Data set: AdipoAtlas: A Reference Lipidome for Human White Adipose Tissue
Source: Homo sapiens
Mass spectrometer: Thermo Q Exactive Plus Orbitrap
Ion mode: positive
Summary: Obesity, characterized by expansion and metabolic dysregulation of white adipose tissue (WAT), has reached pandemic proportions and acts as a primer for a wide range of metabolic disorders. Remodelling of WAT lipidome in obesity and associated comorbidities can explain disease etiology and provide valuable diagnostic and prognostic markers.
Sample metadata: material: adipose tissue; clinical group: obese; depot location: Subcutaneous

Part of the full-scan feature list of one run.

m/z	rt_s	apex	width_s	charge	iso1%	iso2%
146.980	1460	1.5e6	17	1	6	-
889.804	1462	2.9e6	12	1	29	6
159.030	1462	1.5e6	3	-	-	-
922.734	1462	4.8e5	20	-	-	-
102.092	1463	3.5e6	7	-	-	-
952.832	1463	1.1e6	11	1	58	-
145.017	1463	6.6e5	9	-	-	-
888.801	1464	4.0e6	12	-	-	-
864.791	1464	1.7e6	10	-	-	-
146.980	1464	1.5e6	4	-	-	-
125.986	1464	7.6e5	49	-	-	-
214.084	1465	2.1e6	12	-	-	-
867.740	1466	3.8e6	11	1	61	17
931.772	1466	1.7e6	11	1	81	-
893.756	1466	1.5e6	14	1	52	18
883.714	1466	1.0e6	10	1	73	24
838.776	1466	9.1e5	11	-	-	-
914.816	1466	4.8e5	12	1	63	-
957.787	1466	4.8e5	13	-	-	-
362.926	1468	8.9e5	20	-	-	-
836.769	1468	4.8e6	15	1	53	-
215.087	1468	1.0e6	76	-	-	-
857.699	1468	5.8e5	9	-	-	-
226.951	1469	4.1e6	20	-	-	-
212.074	1469	2.5e6	67	-	-	-
841.725	1469	1.9e6	10	1	59	17
114.092	1470	1.7e6	24	-	-	-
158.964	1470	1.0e6	20	-	-	-
430.914	1470	8.4e5	20	-	-	-
216.923	1470	8.3e5	18	-	-	-
236.071	1470	2.2e6	16	-	-	-
189.097	1470	7.3e5	76	-	-	-
118.065	1471	1.7e6	11	-	-	-
288.922	1471	7.2e5	21	-	-	-
810.754	1471	9.6e5	18	1	55	17
815.710	1471	4.8e5	9	1	57	-
214.085	1472	2.5e6	19	-	-	-
103.956	1472	6.1e5	27	-	-	-
144.982	1472	3.4e6	55	-	-	-
177.055	1472	3.2e6	33	-	-	-
149.023	1474	2.9e6	12	-	-	-
214.085	1474	2.3e6	6	-	-	-
146.980	1474	1.7e6	16	1	7	-
498.901	1474	4.8e5	20	-	-	-
923.746	1476	2.5e6	7	1	62	20
910.782	1476	2.2e6	7	1	47	18
144.982	1478	3.1e6	13	-	-	-
100.312	1478	3.9e6	11	3	21	-
100.423	1478	2.5e6	10	3	16	-
930.848	1478	2.1e6	7	1	51	20
121.123	1478	2.0e6	30	-	-	-
100.422	1478	9.6e5	12	-	-	-
100.535	1478	7.8e5	9	3	11	-
100.311	1479	1.6e6	7	-	-	-
975.759	1479	5.9e5	7	1	51	19
160.023	1479	9.8e5	6	-	-	-
118.065	1480	1.5e6	2	-	-	-
876.843	1480	9.1e5	7	-	-	-
604.538	1481	4.9e5	12	-	-	-
928.832	1483	3.2e6	11	1	65	-
897.730	1483	2.3e6	20	-	-	-
114.092	1483	1.2e6	3	-	-	-
899.737	1483	6.2e5	18	-	-	-
219.198	1483	6.0e5	11	2	20	-
949.743	1484	8.5e5	13	-	-	-
603.534	1484	1.2e6	9	-	-	-
578.522	1485	9.8e5	10	1	26	-
200.074	1485	7.3e5	209	-	-	-
214.095	1486	2.0e6	14	-	-	-
883.763	1488	2.8e6	16	1	24	-
577.519	1488	2.4e6	10	-	-	-
898.733	1488	1.7e6	19	-	-	-
551.503	1488	8.9e5	15	-	-	-
950.746	1488	5.3e5	13	1	55	-
159.030	1490	1.4e6	18	-	-	-
118.065	1491	1.8e6	11	-	-	-
215.096	1491	6.3e5	4	-	-	-
827.779	1492	2.0e6	10	1	49	19
871.714	1492	1.4e6	10	1	57	17
874.785	1492	9.4e5	2	-	-	-
848.770	1492	6.4e5	2	-	-	-
214.095	1492	1.7e6	8	-	-	-
177.055	1493	3.1e6	4	-	-	-
214.085	1493	2.2e6	10	-	-	-
829.725	1494	1.7e6	10	1	55	15
146.980	1495	1.6e6	14	-	-	-
145.017	1495	7.4e5	47	-	-	-
121.123	1498	1.7e6	4	-	-	-
864.801	1499	1.7e6	23	-	-	-
102.092	1500	5.1e6	4	1	8	-
121.123	1500	1.8e6	4	-	-	-
865.804	1500	9.9e5	23	-	-	-
890.816	1501	2.6e6	12	1	64	25
114.092	1501	1.6e6	26	-	-	-
218.084	1501	7.5e5	155	-	-	-
916.832	1501	6.2e5	11	-	-	-
214.085	1504	2.3e6	11	-	-	-
177.055	1504	3.6e6	40	-	-	-
160.023	1504	1.1e6	8	-	-	-
121.123	1505	1.7e6	2	-	-	-
895.772	1505	1.7e6	13	1	67	26
146.980	1506	1.8e6	18	-	-	-
911.746	1506	6.5e5	12	1	63	-
160.023	1506	9.7e5	4	-	-	-
125.986	1508	6.9e5	45	-	-	-
214.085	1509	1.9e6	12	-	-	-
189.097	1510	8.1e5	36	-	-	-
869.756	1510	1.4e6	17	1	54	18
591.496	1510	6.1e5	23	-	-	-
885.730	1510	5.1e5	15	-	-	-
158.964	1511	1.1e6	31	-	-	-
114.092	1513	1.7e6	7	-	-	-
214.084	1514	2.0e6	7	-	-	-
118.065	1515	1.8e6	27	-	-	-
121.123	1516	2.0e6	26	-	-	-
952.780	1516	5.1e5	10	-	-	-
214.085	1517	2.1e6	5	-	-	-
125.986	1517	7.6e5	9	-	-	-
145.017	1518	7.2e5	8	-	-	-
935.803	1518	1.9e6	11	1	68	22
930.848	1519	2.6e6	12	1	67	-
951.777	1519	7.1e5	10	-	-	-
146.980	1520	1.7e6	12	-	-	-
114.092	1521	1.6e6	3	-	-	-
214.096	1521	1.9e6	4	-	-	-
118.065	1521	1.6e6	3	-	-	-
925.761	1522	2.3e6	13	-	-	-
118.065	1523	1.8e6	5	-	-	-
159.030	1523	1.3e6	9	-	-	-
114.092	1523	1.6e6	8	-	-	-
926.765	1524	1.5e6	12	1	28	-
100.536	1524	7.2e5	11	-	-	-
932.859	1524	6.8e5	19	1	66	-
907.842	1524	7.4e5	10	1	23	-
149.023	1525	3.0e6	32	-	-	-
215.089	1525	2.2e6	74	-	-	-
125.986	1526	7.3e5	8	-	-	-
906.839	1527	3.3e6	11	-	-	-
149.023	1529	2.8e6	4	1	12	-
125.986	1529	7.2e5	4	-	-	-
102.128	1529	6.9e5	147	-	-	-
232.120	1530	1.2e6	203	-	-	-
215.089	1530	1.9e6	2	-	-	-
883.772	1533	5.7e6	13	1	61	19
899.746	1533	1.9e6	13	1	55	-
125.986	1533	7.4e5	5	-	-	-
118.065	1533	1.7e6	25	-	-	-
214.085	1534	2.2e6	15	-	-	-
121.123	1534	1.6e6	4	-	-	-
214.085	1535	2.3e6	9	-	-	-
145.017	1536	7.7e5	16	-	-	-
114.092	1536	1.6e6	15	-	-	-
1278.353	1536	6.8e5	22	-	-	-
852.801	1537	1.7e6	12	1	69	21
857.756	1537	1.2e6	11	-	-	-
146.980	1537	1.8e6	11	-	-	-
215.089	1539	1.9e6	26	-	-	-
858.760	1539	6.4e5	12	1	41	-
1279.353	1540	5.8e5	24	2	78	-
159.030	1540	1.3e6	15	-	-	-
1277.854	1540	6.7e5	24	-	-	-
158.964	1541	1.3e6	28	-	-	-
160.023	1541	9.6e5	40	-	-	-
223.096	1542	1.7e6	39	-	-	-
159.011	1543	3.3e6	87	-	-	-
1277.354	1543	5.7e5	17	-	-	-
199.189	1543	1.8e6	35	-	-	-
214.084	1544	2.1e6	11	-	-	-
214.095	1545	1.8e6	15	-	-	-
121.123	1546	1.8e6	13	-	-	-
1278.853	1546	6.7e5	31	-	-	-
125.986	1547	7.7e5	15	-	-	-
121.123	1549	1.7e6	5	-	-	-
159.030	1550	1.1e6	3	-	-	-
196.170	1552	6.6e5	86	-	-	-
214.085	1553	2.1e6	15	-	-	-
226.951	1555	5.0e6	68	-	-	-
216.096	1556	1.6e6	483	-	-	-
121.123	1558	2.0e6	9	-	-	-
146.980	1558	2.0e6	20	-	-	-
199.189	1558	1.8e6	31	-	-	-
294.939	1559	5.7e5	155	-	-	-
102.092	1560	3.6e6	10	-	-	-
118.065	1560	1.7e6	7	-	-	-
214.095	1560	1.4e6	6	-	-	-
214.084	1561	2.3e6	20	-	-	-
146.980	1562	1.9e6	5	-	-	-
114.092	1563	1.8e6	9	-	-	-
212.074	1564	2.6e6	139	-	-	-
223.096	1564	1.8e6	21	-	-	-
214.095	1564	1.5e6	7	-	-	-
220.935	1564	7.8e5	74	-	-	-
226.951	1565	4.7e6	6	-	-	-
118.065	1567	1.7e6	7	-	-	-
121.123	1567	1.7e6	6	-	-	-
146.980	1569	2.0e6	4	-	-	-
144.982	1569	4.4e6	83	-	-	-
121.123	1569	1.5e6	3	-	-	-
125.986	1569	8.5e5	21	-	-	-
171.138	1571	5.7e5	202	-	-	-
214.084	1571	2.0e6	12	-	-	-
932.863	1571	5.9e5	15	1	63	-
163.133	1571	4.8e5	144	-	-	-
114.092	1572	1.7e6	10	-	-	-
214.095	1572	1.7e6	10	-	-	-
149.023	1573	3.1e6	50	-	-	-
937.819	1573	5.5e5	14	1	70	27
102.092	1573	4.4e6	10	-	-	-
121.123	1573	1.8e6	5	-	-	-
158.964	1574	1.2e6	9	-	-	-
214.099	1574	5.3e5	2	-	-	-
121.123	1576	2.0e6	9	-	-	-
214.095	1576	1.5e6	15	-	-	-
164.013	1576	8.7e5	54	-	-	-
146.980	1578	2.1e6	6	-	-	-
906.848	1578	1.1e6	14	-	-	-
159.030	1580	1.3e6	6	-	-	-
160.023	1580	9.6e5	23	1	7	-
177.055	1580	3.3e6	32	-	-	-
146.980	1580	1.9e6	2	-	-	-
907.851	1581	7.0e5	14	-	-	-
214.085	1581	2.0e6	8	-	-	-
118.065	1581	1.6e6	4	-	-	-
911.803	1581	8.8e5	14	1	72	-
146.980	1582	2.0e6	4	-	-	-
163.028	1582	4.9e5	102	-	-	-
214.085	1583	2.2e6	24	-	-	-
214.095	1586	1.7e6	10	-	-	-
158.964	1587	1.1e6	4	-	-	-
199.189	1588	1.7e6	3	-	-	-
144.982	1588	4.7e6	24	-	-	-
146.980	1588	2.2e6	6	-	-	-
118.065	1588	1.7e6	9	-	-	-
159.030	1589	1.3e6	7	-	-	-
114.092	1590	1.6e6	7	-	-	-
199.189	1590	1.7e6	6	-	-	-
149.023	1591	2.9e6	11	-	-	-
214.084	1591	1.7e6	7	-	-	-
214.095	1594	2.0e6	22	-	-	-
159.030	1594	1.3e6	11	-	-	-
220.935	1594	8.0e5	28	-	-	-
121.123	1595	1.9e6	13	-	-	-
216.923	1595	1.1e6	104	-	-	-
199.189	1596	1.9e6	6	1	7	-
218.084	1596	8.2e5	64	-	-	-
141.000	1598	5.7e6	7	-	-	-
146.980	1598	2.2e6	8	-	-	-
214.085	1598	2.0e6	7	-	-	-
118.065	1600	1.7e6	6	-	-	-
177.055	1600	3.5e6	7	-	-	-
164.013	1600	9.2e5	21	-	-	-
149.023	1601	3.1e6	18	-	-	-
146.980	1601	2.2e6	3	-	-	-
158.964	1602	1.1e6	11	-	-	-
215.089	1603	2.0e6	54	-	-	-
223.096	1603	1.7e6	16	-	-	-
160.023	1603	9.0e5	16	-	-	-
102.128	1604	6.6e5	55	-	-	-
146.980	1605	2.2e6	5	-	-	-
214.084	1606	2.2e6	9	-	-	-
215.095	1606	6.7e5	9	-	-	-
226.951	1606	5.0e6	70	-	-	-
145.017	1606	1.0e6	70	-	-	-
196.170	1607	5.7e5	137	-	-	-
118.065	1608	1.8e6	10	-	-	-
160.023	1608	8.8e5	15	-	-	-
121.123	1609	1.6e6	5	-	-	-
103.956	1610	7.9e5	123	-	-	-
199.189	1613	1.7e6	5	1	9	-
164.013	1613	9.6e5	4	-	-	-
577.480	1613	6.2e5	109	-	-	-
201.058	1613	4.9e5	10	-	-	-
146.980	1613	2.2e6	10	-	-	-
121.123	1613	2.0e6	3	-	-	-
118.065	1613	1.7e6	6	-	-	-
158.964	1615	1.1e6	8	-	-	-
103.956	1615	7.6e5	7	-	-	-
159.030	1615	1.4e6	13	-	-	-
114.092	1616	1.7e6	17	-	-	-
214.095	1616	1.5e6	8	-	-	-
220.935	1617	8.2e5	22	-	-	-
145.017	1617	1.1e6	12	-	-	-
102.092	1618	3.3e6	16	-	-	-
214.084	1619	2.2e6	16	-	-	-
223.096	1619	1.9e6	23	-	-	-
118.065	1619	1.6e6	5	-	-	-
114.092	1619	1.7e6	6	-	-	-
158.964	1620	1.1e6	5	-	-	-
591.496	1622	9.2e5	110	-	-	-
199.189	1623	1.8e6	3	1	8	-
214.095	1623	1.7e6	9	-	-	-
214.085	1625	2.0e6	6	-	-	-
145.017	1625	1.0e6	7	-	-	-
177.055	1626	3.5e6	37	-	-	-
149.023	1626	3.1e6	17	-	-	-
103.956	1626	9.2e5	22	-	-	-
163.028	1626	6.8e5	45	-	-	-
144.982	1627	5.2e6	32	-	-	-
146.980	1627	2.4e6	11	-	-	-
121.123	1628	1.9e6	20	-	-	-
216.923	1628	1.1e6	19	-	-	-
158.964	1628	1.1e6	6	-	-	-
214.084	1629	2.2e6	8	-	-	-
160.023	1629	9.5e5	12	-	-	-
215.089	1631	2.0e6	48	-	-	-
158.154	1632	9.1e5	16	-	-	-
149.023	1633	2.9e6	8	-	-	-
214.095	1633	1.8e6	17	-	-	-
118.065	1634	1.7e6	6	-	-	-
114.092	1634	1.8e6	10	-	-	-
160.023	1636	9.0e5	9	-	-	-
144.982	1637	5.2e6	9	-	-	-
146.980	1637	2.4e6	9	-	-	-
121.123	1638	1.9e6	13	-	-	-
1315.862	1638	5.1e5	16	-	-	-
171.149	1639	7.8e5	104	1	14	-
284.295	1640	6.8e5	158	-	-	-
1316.362	1640	4.9e5	15	-	-	-
114.092	1641	1.7e6	4	-	-	-
158.154	1641	8.6e5	15	-	-	-
118.065	1642	1.5e6	2	-	-	-
145.017	1643	1.2e6	15	-	-	-
1315.363	1643	5.9e5	16	-	-	-
236.071	1644	3.9e6	115	1	12	5
103.956	1644	9.4e5	5	-	-	-
118.065	1644	1.5e6	3	-	-	-
119.086	1644	4.9e5	29	-	-	-
149.023	1645	3.0e6	7	-	-	-
102.092	1645	3.9e6	3	1	6	-
159.011	1646	3.3e6	31	-	-	-
146.980	1646	2.6e6	6	-	-	-
199.189	1646	2.0e6	65	-	-	-
223.096	1646	1.6e6	6	-	-	-
158.964	1647	1.2e6	15	-	-	-
362.926	1647	1.2e6	156	-	-	-
498.901	1647	6.6e5	154	-	-	-
152.947	1647	5.2e5	56	-	-	-
214.085	1647	2.1e6	15	-	-	-
430.914	1647	1.1e6	155	1	10	-
114.092	1648	1.8e6	7	-	-	-
566.888	1648	5.0e5	17	-	-	-
252.045	1649	1.8e6	8	1	9	6
424.897	1649	7.0e5	17	1	11	-
272.944	1649	5.5e5	11	-	-	-
492.884	1649	5.0e5	9	-	-	-
242.925	1649	4.8e5	6	-	-	-
102.092	1650	2.8e6	5	-	-	-
189.097	1650	1.8e6	7	1	7	12
170.066	1650	1.7e6	11	1	7	13
102.128	1650	8.4e5	39	-	-	-
164.920	1650	6.2e5	18	-	-	-
103.956	1650	5.5e6	2	-	-	-
288.922	1650	2.0e6	22	-	-	-
356.909	1650	7.0e5	49	-	-	-
194.118	1650	5.6e5	13	1	22	-
113.108	1650	5.1e5	10	-	-	-
145.985	1651	2.3e6	3	-	-	-
220.934	1651	1.7e6	9	-	-	-
160.023	1651	8.0e5	8	-	-	-
105.954	1651	3.2e6	3	-	-	-
214.095	1651	1.7e6	14	1	8	4
143.997	1651	1.0e6	3	-	-	-
418.880	1651	7.8e5	4	-	-	-
486.867	1651	5.0e5	3	-	-	-
123.965	1652	2.7e6	3	-	-	-
350.892	1652	1.6e6	5	1	6	-
118.065	1652	1.8e6	5	-	-	-
152.947	1652	9.3e5	16	-	-	-
480.850	1653	6.3e5	6	-	-	-
145.979	1654	1.3e6	3	-	-	-
205.075	1654	5.4e6	6	1	9	-
282.905	1654	1.4e6	12	-	-	-
223.085	1654	1.1e6	8	-	-	-
101.080	1654	7.8e5	224	-	-	-
316.002	1654	7.3e5	8	-	-	-
300.915	1654	7.2e5	11	-	-	-
246.101	1654	7.2e5	8	1	14	-
412.863	1654	7.1e5	9	-	-	-
342.962	1654	5.9e5	5	-	-	-
163.028	1655	4.1e6	5	-	-	-
102.092	1655	2.8e6	4	-	-	-
474.833	1655	9.8e5	8	-	-	-
362.886	1655	6.7e5	8	-	-	-
144.979	1656	1.7e6	3	-	-	-
344.875	1656	7.8e5	10	-	-	-
183.044	1656	6.0e5	10	-	-	-
204.054	1657	1.8e6	9	1	8	-
227.070	1657	6.3e5	8	-	-	-
233.915	1657	6.3e5	13	-	-	-
122.987	1657	5.0e5	10	-	-	-
163.028	1657	3.9e6	3	1	8	5
143.997	1657	3.0e6	8	-	-	-
255.944	1657	1.7e6	9	-	-	-
273.955	1657	6.9e5	9	-	-	-
542.821	1657	6.5e5	8	-	-	-
214.917	1658	2.4e6	8	-	-	-
274.975	1658	1.1e6	8	1	8	-
292.985	1658	8.4e5	8	-	-	-
404.933	1658	5.2e5	8	-	-	-
244.879	1658	1.6e6	12	-	-	-
